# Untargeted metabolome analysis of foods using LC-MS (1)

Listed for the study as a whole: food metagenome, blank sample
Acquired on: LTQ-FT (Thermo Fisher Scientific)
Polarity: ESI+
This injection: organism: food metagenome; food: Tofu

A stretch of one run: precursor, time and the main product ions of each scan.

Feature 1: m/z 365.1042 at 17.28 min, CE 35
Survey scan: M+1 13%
185.015 = 0.90 / 203.017 = 1.00 / 218.912 = 0.04

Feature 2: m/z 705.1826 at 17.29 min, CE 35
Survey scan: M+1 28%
543.201 = 1.00 / 544.180 = 0.24

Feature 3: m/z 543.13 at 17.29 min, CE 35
305.355 = 0.06 / 358.270 = 0.03 / 371.671 = 0.02 / 380.984 = 1.00 / 385.305 = 0.05 / 468.194 = 0.02 / 519.853 = 0.07 / 524.963 = 0.05 / 531.224 = 0.08

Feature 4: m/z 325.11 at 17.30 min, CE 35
162.839 = 0.06 / 268.200 = 0.39 / 269.129 = 1.00 / 284.170 = 0.02 / 289.106 = 0.02 / 297.331 = 0.03 / 307.212 = 0.04

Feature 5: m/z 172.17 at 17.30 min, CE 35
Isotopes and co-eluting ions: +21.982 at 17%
109.910 = 0.05 / 115.909 = 0.06 / 125.865 = 0.05 / 130.876 = 1.00 / 138.981 = 0.07 / 139.945 = 0.09 / 141.119 = 0.04 / 143.975 = 0.14 / 154.021 = 0.37

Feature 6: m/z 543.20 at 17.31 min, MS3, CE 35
381.272 = 1.00

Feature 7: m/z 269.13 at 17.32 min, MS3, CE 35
212.080 = 0.29 / 213.058 = 1.00 / 241.188 = 0.05 / 253.258 = 0.06

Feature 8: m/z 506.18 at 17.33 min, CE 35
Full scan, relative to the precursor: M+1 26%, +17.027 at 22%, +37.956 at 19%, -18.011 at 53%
280.252 = 0.22 / 325.808 = 0.31 / 374.111 = 0.16 / 483.103 = 0.78 / 487.908 = 1.00

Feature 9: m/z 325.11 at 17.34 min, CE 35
212.126 = 0.03 / 268.194 = 1.00 / 269.189 = 0.44

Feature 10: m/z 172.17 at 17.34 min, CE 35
112.016 = 0.05 / 112.963 = 0.02 / 126.997 = 0.09 / 128.024 = 0.10 / 129.900 = 0.07 / 130.873 = 1.00 / 136.139 = 0.12 / 146.816 = 0.13 / 153.948 = 0.26 / 155.183 = 0.08

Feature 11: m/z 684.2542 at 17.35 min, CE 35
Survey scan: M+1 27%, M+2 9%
506.985 = 0.35 / 524.215 = 0.45 / 605.221 = 1.00 / 647.785 = 0.11 / 649.324 = 0.07

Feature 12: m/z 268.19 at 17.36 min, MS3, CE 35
212.054 = 1.00 / 252.183 = 0.09

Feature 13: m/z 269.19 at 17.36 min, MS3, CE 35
212.059 = 0.39 / 213.152 = 1.00 / 253.271 = 0.09

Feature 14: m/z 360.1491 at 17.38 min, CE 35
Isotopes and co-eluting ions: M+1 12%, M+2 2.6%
179.935 = 0.06 / 197.996 = 0.02 / 279.220 = 0.02 / 289.059 = 0.08 / 324.795 = 1.00 / 342.826 = 0.96

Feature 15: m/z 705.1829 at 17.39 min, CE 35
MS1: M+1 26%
543.232 = 1.00

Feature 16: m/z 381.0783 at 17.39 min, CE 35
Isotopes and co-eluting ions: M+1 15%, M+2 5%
146.995 = 0.06 / 201.083 = 0.55 / 219.061 = 1.00 / 246.932 = 0.12 / 261.112 = 0.09 / 283.914 = 0.06 / 316.708 = 0.05 / 321.779 = 0.11 / 335.246 = 0.19 / 363.072 = 0.57 / 371.723 = 0.11

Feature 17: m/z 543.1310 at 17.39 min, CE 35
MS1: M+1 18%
337.182 = 0.04 / 363.009 = 0.03 / 372.317 = 0.04 / 380.164 = 0.06 / 381.163 = 1.00 / 396.900 = 0.12 / 454.135 = 0.02 / 475.759 = 0.03 / 495.444 = 0.07 / 497.008 = 0.09 / 499.041 = 0.04 / 525.159 = 0.13

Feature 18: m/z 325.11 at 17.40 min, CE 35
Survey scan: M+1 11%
212.176 = 0.04 / 241.240 = 0.02 / 258.763 = 0.02 / 268.134 = 0.24 / 269.206 = 1.00

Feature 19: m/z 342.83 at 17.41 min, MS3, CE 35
202.962 = 0.60 / 315.212 = 1.00

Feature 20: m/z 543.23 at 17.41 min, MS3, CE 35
425.001 = 1.00

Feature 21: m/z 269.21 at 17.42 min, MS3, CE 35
121.062 = 0.03 / 212.118 = 0.25 / 213.072 = 1.00 / 253.106 = 0.05

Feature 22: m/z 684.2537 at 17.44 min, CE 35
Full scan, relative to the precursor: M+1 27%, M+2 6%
324.733 = 0.30 / 486.838 = 0.26 / 503.972 = 0.12 / 504.953 = 1.00 / 576.955 = 0.18 / 666.188 = 0.19

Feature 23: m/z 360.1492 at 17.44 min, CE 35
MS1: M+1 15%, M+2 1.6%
126.969 = 0.04 / 180.081 = 0.12 / 198.165 = 0.07 / 276.260 = 0.14 / 279.125 = 0.07 / 288.940 = 0.06 / 324.932 = 1.00 / 342.197 = 0.22 / 342.845 = 0.67

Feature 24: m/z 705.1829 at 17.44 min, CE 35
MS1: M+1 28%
543.230 = 1.00 / 544.318 = 0.04

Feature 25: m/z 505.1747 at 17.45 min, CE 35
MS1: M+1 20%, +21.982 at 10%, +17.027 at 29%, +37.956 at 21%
162.905 = 0.03 / 270.821 = 0.04 / 279.096 = 0.13 / 288.230 = 0.10 / 307.238 = 0.06 / 313.315 = 0.02 / 324.852 = 1.00 / 342.931 = 0.34 / 349.036 = 0.03 / 376.293 = 0.03 / 433.201 = 0.07 / 464.143 = 0.10 / 468.981 = 0.26 / 484.655 = 0.09 / 486.877 = 0.96 / 489.388 = 0.06 / 496.421 = 0.12

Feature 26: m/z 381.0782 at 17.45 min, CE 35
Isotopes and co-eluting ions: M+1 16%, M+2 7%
200.990 = 1.00 / 219.034 = 0.77 / 224.230 = 0.07 / 239.207 = 0.13 / 252.060 = 0.03 / 280.159 = 0.07 / 287.334 = 0.03 / 291.334 = 0.33 / 306.847 = 0.09 / 315.304 = 0.05 / 320.927 = 0.12 / 335.694 = 0.17 / 358.061 = 0.07 / 362.876 = 0.32

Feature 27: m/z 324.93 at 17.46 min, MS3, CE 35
108.612 = 0.63 / 163.119 = 0.79 / 246.294 = 1.00

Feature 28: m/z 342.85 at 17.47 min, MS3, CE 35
156.939 = 0.30 / 288.608 = 1.00 / 314.131 = 0.58

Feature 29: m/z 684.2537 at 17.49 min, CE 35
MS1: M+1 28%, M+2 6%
343.096 = 1.00 / 486.945 = 0.95 / 505.048 = 0.61 / 523.372 = 0.17 / 647.666 = 0.09

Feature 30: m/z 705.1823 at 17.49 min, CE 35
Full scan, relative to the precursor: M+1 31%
543.284 = 1.00

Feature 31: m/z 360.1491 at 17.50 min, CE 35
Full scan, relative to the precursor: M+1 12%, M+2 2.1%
179.853 = 0.06 / 279.084 = 0.05 / 288.926 = 0.09 / 306.783 = 0.12 / 324.859 = 1.00 / 342.273 = 0.05 / 342.875 = 0.63

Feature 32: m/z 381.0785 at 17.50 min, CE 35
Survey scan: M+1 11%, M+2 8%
200.854 = 1.00 / 218.946 = 0.73 / 251.026 = 0.08 / 279.047 = 0.14 / 291.016 = 0.13 / 322.084 = 0.03 / 339.937 = 0.03 / 356.331 = 0.25 / 361.153 = 0.06 / 362.290 = 0.17 / 363.024 = 0.09 / 371.205 = 0.16

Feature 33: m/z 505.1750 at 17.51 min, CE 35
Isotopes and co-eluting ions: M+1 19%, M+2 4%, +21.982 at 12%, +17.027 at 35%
145.190 = 0.03 / 148.062 = 0.07 / 213.253 = 0.03 / 270.229 = 0.02 / 283.038 = 0.12 / 287.853 = 0.05 / 324.763 = 1.00 / 342.977 = 0.21 / 362.192 = 0.11 / 387.163 = 0.02 / 459.067 = 0.06 / 467.322 = 0.16 / 468.221 = 0.03 / 469.512 = 0.02 / 484.724 = 0.11 / 486.137 = 0.31 / 486.960 = 0.63 / 487.680 = 0.06

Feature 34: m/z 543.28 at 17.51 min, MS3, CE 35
181.592 = 0.68 / 237.293 = 1.00 / 240.368 = 0.56 / 381.148 = 0.37

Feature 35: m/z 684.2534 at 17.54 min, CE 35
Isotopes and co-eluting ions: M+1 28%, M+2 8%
324.982 = 0.20 / 343.009 = 0.22 / 487.121 = 1.00 / 504.864 = 0.59

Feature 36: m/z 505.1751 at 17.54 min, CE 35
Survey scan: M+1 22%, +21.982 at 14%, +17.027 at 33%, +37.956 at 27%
324.908 = 0.96 / 343.169 = 0.10 / 387.087 = 0.05 / 439.948 = 0.12 / 467.168 = 0.31 / 469.053 = 0.13 / 486.687 = 1.00 / 487.342 = 0.03

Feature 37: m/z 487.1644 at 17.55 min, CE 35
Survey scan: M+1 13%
144.962 = 0.02 / 162.796 = 0.42 / 271.061 = 0.07 / 324.985 = 1.00 / 369.219 = 0.03 / 415.272 = 0.04 / 451.293 = 0.03

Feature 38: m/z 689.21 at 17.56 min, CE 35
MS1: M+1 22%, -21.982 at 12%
527.357 = 1.00

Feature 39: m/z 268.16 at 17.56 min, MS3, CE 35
184.149 = 0.02 / 212.137 = 1.00 / 252.221 = 0.07

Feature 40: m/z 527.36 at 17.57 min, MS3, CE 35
305.092 = 0.03 / 347.235 = 0.15 / 365.146 = 1.00 / 407.312 = 0.10 / 437.151 = 0.36 / 438.079 = 0.02 / 467.235 = 0.87 / 509.277 = 0.28 / 509.917 = 0.04

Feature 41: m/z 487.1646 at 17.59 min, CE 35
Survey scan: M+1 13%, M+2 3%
162.901 = 0.10 / 271.096 = 0.03 / 306.910 = 0.05 / 324.333 = 0.18 / 324.991 = 1.00 / 370.423 = 0.02 / 441.196 = 0.04 / 451.152 = 0.08 / 476.571 = 0.07

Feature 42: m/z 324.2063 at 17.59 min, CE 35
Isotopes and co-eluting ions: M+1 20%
268.153 = 1.00

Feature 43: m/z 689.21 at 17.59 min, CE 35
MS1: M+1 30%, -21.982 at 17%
527.218 = 1.00

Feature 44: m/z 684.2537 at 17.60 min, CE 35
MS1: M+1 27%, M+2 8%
386.188 = 0.53 / 487.133 = 1.00 / 487.925 = 0.71 / 491.536 = 0.22 / 506.197 = 0.71 / 587.119 = 0.30

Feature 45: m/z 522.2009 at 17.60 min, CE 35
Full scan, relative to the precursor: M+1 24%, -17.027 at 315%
288.840 = 0.05 / 304.150 = 0.04 / 306.309 = 0.06 / 307.163 = 0.03 / 324.234 = 0.10 / 325.006 = 0.54 / 332.023 = 0.10 / 342.824 = 1.00 / 437.310 = 0.05 / 461.693 = 0.02 / 486.932 = 0.54 / 487.549 = 0.08 / 503.188 = 0.06 / 504.157 = 0.25 / 504.871 = 0.26 / 505.531 = 0.09

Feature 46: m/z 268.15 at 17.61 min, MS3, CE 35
212.050 = 1.00 / 252.107 = 0.07

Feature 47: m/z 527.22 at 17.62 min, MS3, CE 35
203.203 = 0.03 / 305.164 = 0.03 / 347.205 = 0.11 / 365.260 = 1.00 / 407.343 = 0.21 / 437.318 = 0.37 / 467.280 = 0.87 / 509.332 = 0.11

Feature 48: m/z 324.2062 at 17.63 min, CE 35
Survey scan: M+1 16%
268.162 = 1.00

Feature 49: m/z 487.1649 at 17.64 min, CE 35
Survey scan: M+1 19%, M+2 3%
144.880 = 0.03 / 184.084 = 0.05 / 217.183 = 0.03 / 270.249 = 0.04 / 289.030 = 0.13 / 306.938 = 0.05 / 324.937 = 1.00 / 396.826 = 0.04 / 411.121 = 0.03 / 440.862 = 0.06 / 450.976 = 0.07

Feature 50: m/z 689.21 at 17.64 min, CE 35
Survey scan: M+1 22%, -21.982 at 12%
527.282 = 1.00

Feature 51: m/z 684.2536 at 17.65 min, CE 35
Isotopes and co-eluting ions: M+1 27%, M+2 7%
341.165 = 0.11 / 343.840 = 0.15 / 486.947 = 1.00 / 487.783 = 0.69 / 505.781 = 0.51 / 541.875 = 0.10 / 549.202 = 0.13 / 647.189 = 0.14

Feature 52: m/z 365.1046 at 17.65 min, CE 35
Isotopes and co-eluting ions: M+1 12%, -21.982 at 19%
185.074 = 0.50 / 203.062 = 1.00 / 219.161 = 0.07 / 302.290 = 0.04

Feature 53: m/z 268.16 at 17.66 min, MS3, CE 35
184.116 = 0.03 / 212.161 = 1.00

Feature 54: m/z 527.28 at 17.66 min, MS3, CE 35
319.333 = 0.03 / 347.092 = 0.11 / 365.165 = 1.00 / 407.324 = 0.09 / 437.429 = 0.15 / 467.195 = 0.82 / 509.422 = 0.24

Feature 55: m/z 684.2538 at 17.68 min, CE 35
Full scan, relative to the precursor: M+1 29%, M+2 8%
326.079 = 0.63 / 341.393 = 0.10 / 342.997 = 0.25 / 401.140 = 0.14 / 429.429 = 0.25 / 486.882 = 0.24 / 488.255 = 0.37 / 504.447 = 0.18 / 505.866 = 1.00 / 539.406 = 0.30 / 555.026 = 0.42 / 598.287 = 0.09

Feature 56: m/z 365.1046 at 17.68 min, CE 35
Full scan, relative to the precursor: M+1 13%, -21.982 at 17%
185.032 = 0.46 / 203.109 = 1.00 / 302.075 = 0.07 / 343.807 = 0.04 / 347.188 = 0.04 / 355.969 = 0.02

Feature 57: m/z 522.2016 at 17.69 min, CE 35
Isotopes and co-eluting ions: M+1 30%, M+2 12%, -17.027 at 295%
263.858 = 0.09 / 325.000 = 0.18 / 342.756 = 1.00 / 404.392 = 0.09 / 486.482 = 0.08 / 504.655 = 0.23

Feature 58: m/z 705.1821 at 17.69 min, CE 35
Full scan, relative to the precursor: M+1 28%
543.184 = 1.00 / 544.271 = 0.26 / 545.195 = 0.05

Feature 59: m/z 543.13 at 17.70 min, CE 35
276.970 = 0.06 / 288.745 = 0.04 / 336.938 = 0.02 / 363.105 = 0.05 / 381.075 = 1.00 / 397.046 = 0.12

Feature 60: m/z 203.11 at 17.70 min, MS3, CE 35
105.014 = 1.00
